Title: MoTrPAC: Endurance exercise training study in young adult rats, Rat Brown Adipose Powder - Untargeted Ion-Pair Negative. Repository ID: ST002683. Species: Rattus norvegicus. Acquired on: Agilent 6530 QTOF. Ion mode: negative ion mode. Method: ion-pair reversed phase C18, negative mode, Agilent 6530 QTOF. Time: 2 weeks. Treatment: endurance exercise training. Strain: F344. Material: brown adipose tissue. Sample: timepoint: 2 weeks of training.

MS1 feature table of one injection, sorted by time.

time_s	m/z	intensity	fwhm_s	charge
512	518.069	2.3e3	8	-
512	128.928	2.3e3	4	-
513	1055.201	1.1e4	6	1
513	361.075	8.0e3	8	-
513	1062.666	7.8e3	7	1
513	78.960	6.8e3	9	-
513	59.959	6.8e3	4	-
513	211.001	4.6e3	12	-
513	1070.149	4.2e3	7	2
513	96.970	4.0e3	9	-
513	61.697	3.9e3	6	-
513	459.198	3.7e3	5	-
513	888.633	3.7e3	7	2
513	63.454	3.6e3	6	-
513	61.115	3.5e3	4	-
513	61.615	3.3e3	4	-
513	59.881	3.3e3	5	-
513	59.801	3.2e3	5	-
513	666.108	3.0e3	5	-
513	60.038	3.0e3	4	-
513	60.117	3.0e3	5	-
513	61.062	2.9e3	4	-
513	124.244	2.7e3	4	-
513	80.506	2.6e3	5	-
513	61.856	2.6e3	5	-
513	80.565	2.5e3	4	-
513	63.132	2.5e3	4	-
513	61.008	2.4e3	5	-
513	62.333	2.4e3	4	-
513	79.266	2.4e3	4	-
513	62.281	2.3e3	6	-
513	89.649	2.2e3	4	-
514	303.081	1.0e4	7	1
514	368.038	7.7e3	9	1
514	793.045	7.4e3	8	-
514	1059.156	5.2e3	7	2
514	1073.154	5.2e3	8	2
514	443.986	5.0e3	8	-
514	896.616	3.8e3	8	2
514	1160.139	3.3e3	9	1
514	1081.138	3.1e3	8	2
514	663.133	2.3e3	7	-
514	672.126	2.3e3	6	-
514	146.084	2.3e3	8	-
515	794.059	8.7e3	11	1
515	504.045	8.3e3	10	1
515	325.108	7.3e3	6	-
515	731.076	5.4e3	9	1
515	300.107	5.3e3	7	-
515	461.997	4.6e3	10	1
515	1140.106	3.7e3	7	1
515	899.624	3.1e3	7	2
515	433.038	3.1e3	13	-
515	670.092	3.0e3	10	1
516	1085.148	1.0e4	10	-
516	510.061	6.7e3	12	1
516	513.036	5.4e3	12	1
516	813.075	4.6e3	11	1
516	1100.116	4.2e3	10	1
516	507.020	4.2e3	12	-
516	722.193	4.1e3	5	1
516	815.028	3.3e3	10	-
516	816.043	3.3e3	12	-
516	1162.092	2.4e3	10	-
516	530.959	2.3e3	13	-
517	516.011	8.6e3	21	-
517	438.127	6.8e3	6	1
517	450.041	4.6e3	11	-
517	1163.103	4.4e3	11	1
517	1169.122	4.1e3	11	1
517	375.132	2.7e3	7	-
518	656.175	1.2e4	5	1
518	885.056	4.1e3	9	1
518	879.039	3.0e3	16	-
518	132.924	2.2e3	22	-
519	546.064	9.2e3	6	1
519	411.041	4.5e3	5	-
519	678.158	3.0e3	5	-
519	391.115	2.8e3	6	-
519	1011.310	2.7e3	11	1
519	407.043	2.7e3	4	-
519	594.972	2.6e3	13	-
520	410.044	9.2e3	4	-
520	394.091	9.2e3	6	1
520	331.094	2.3e3	5	-
520	685.966	2.3e3	22	-
521	855.226	6.8e3	6	1
523	161.914	4.4e3	23	-
523	130.944	4.3e3	20	-
523	600.989	4.1e3	12	1
523	116.929	2.6e3	38	-
524	217.003	5.4e3	23	-
526	869.214	6.3e3	6	1
526	59.015	3.7e3	34	-
526	299.007	2.8e3	22	-
527	330.061	3.3e3	6	-
531	219.978	3.5e3	22	-
531	143.991	3.3e3	20	-
531	280.159	3.1e3	14	-
531	390.133	2.7e3	5	-
532	141.017	3.0e3	16	-
533	225.927	4.1e3	18	-
533	124.984	3.6e3	21	-
534	381.009	2.5e3	22	-
535	444.122	3.9e3	5	1
539	328.046	1.1e4	6	-
539	326.193	2.5e3	27	-
540	582.191	7.5e3	6	1
543	940.200	3.4e3	7	-
544	305.069	3.0e3	5	-
544	844.358	3.0e3	9	1
544	928.212	2.6e3	5	-
544	306.076	2.4e3	7	-
544	1090.751	2.2e3	5	-
545	711.070	1.1e4	8	-
545	980.188	3.8e3	8	1
545	731.101	2.4e3	8	-
546	649.095	1.2e4	9	1
546	667.065	5.7e3	9	1
547	1166.276	7.3e3	4	1
547	1007.239	5.4e3	4	-
547	773.198	2.8e3	5	-
547	740.086	2.7e3	8	-
547	1195.788	2.6e3	5	2
547	261.073	2.2e3	6	-
548	485.102	8.4e3	5	-
548	576.105	5.4e3	4	-
548	146.966	5.1e3	3	-
548	1188.256	4.2e3	4	-
549	117.020	6.6e3	4	-
549	765.160	5.2e3	3	-
550	1149.212	6.9e3	4	2
550	1043.695	6.6e3	6	1
550	938.178	4.5e3	4	2
550	1044.200	3.7e3	5	2
550	832.659	2.4e3	4	-
550	338.067	2.3e3	6	-
552	483.021	3.6e3	8	-
552	940.153	3.2e3	7	-
552	54.110	2.6e3	7	-
552	117.333	2.3e3	5	-
552	77.093	2.3e3	5	-
552	59.484	2.2e3	5	-
553	1195.534	9.7e3	6	1
553	1124.855	7.7e3	6	-
553	923.103	7.5e3	9	1
553	1150.690	7.3e3	7	1
553	1045.172	7.1e3	7	1
553	939.653	6.5e3	7	-
553	1125.188	5.7e3	5	-
553	974.206	4.1e3	8	1
553	1045.671	4.1e3	8	1
553	883.118	3.3e3	8	-
553	77.039	3.2e3	6	-
553	158.926	3.1e3	9	-
553	730.077	2.7e3	10	-
553	387.973	2.3e3	8	-
553	59.522	2.2e3	5	-
554	341.086	9.1e3	5	1
554	1124.521	8.9e3	5	1
554	120.981	6.2e3	9	-
554	519.042	5.1e3	9	-
554	1185.242	4.6e3	7	1
554	1151.189	4.3e3	7	1
554	304.062	3.3e3	7	-
554	988.640	2.6e3	8	-
554	51.504	2.5e3	5	-
554	271.986	2.2e3	9	-
555	629.136	4.1e3	8	1
555	308.005	3.2e3	11	-
556	854.128	8.2e3	9	1
556	536.070	5.7e3	7	-
556	564.065	4.1e3	6	-
556	1073.148	2.9e3	6	1
557	960.147	9.7e3	6	1
557	399.046	9.4e3	6	1
557	1092.119	8.0e3	6	1
557	1181.672	7.2e3	4	1
557	311.977	6.0e3	6	-
557	970.636	5.0e3	5	-
557	1182.172	4.4e3	4	1
557	523.013	4.4e3	8	-
557	309.954	3.7e3	11	-
557	854.630	3.6e3	7	2
557	1076.658	3.5e3	6	1
557	967.629	2.2e3	8	-
558	887.099	1.2e4	5	1
558	881.087	6.3e3	7	1
558	1114.102	3.4e3	5	-
558	1150.215	3.2e3	5	-
558	903.066	3.2e3	5	-
558	1087.148	2.5e3	4	-
558	971.135	2.4e3	4	-
558	198.918	2.3e3	7	-
559	676.064	9.3e3	5	1
559	557.093	6.1e3	13	-
559	670.050	4.8e3	8	1
559	163.937	4.8e3	6	-
559	1120.118	4.2e3	4	1
559	181.947	4.1e3	5	-
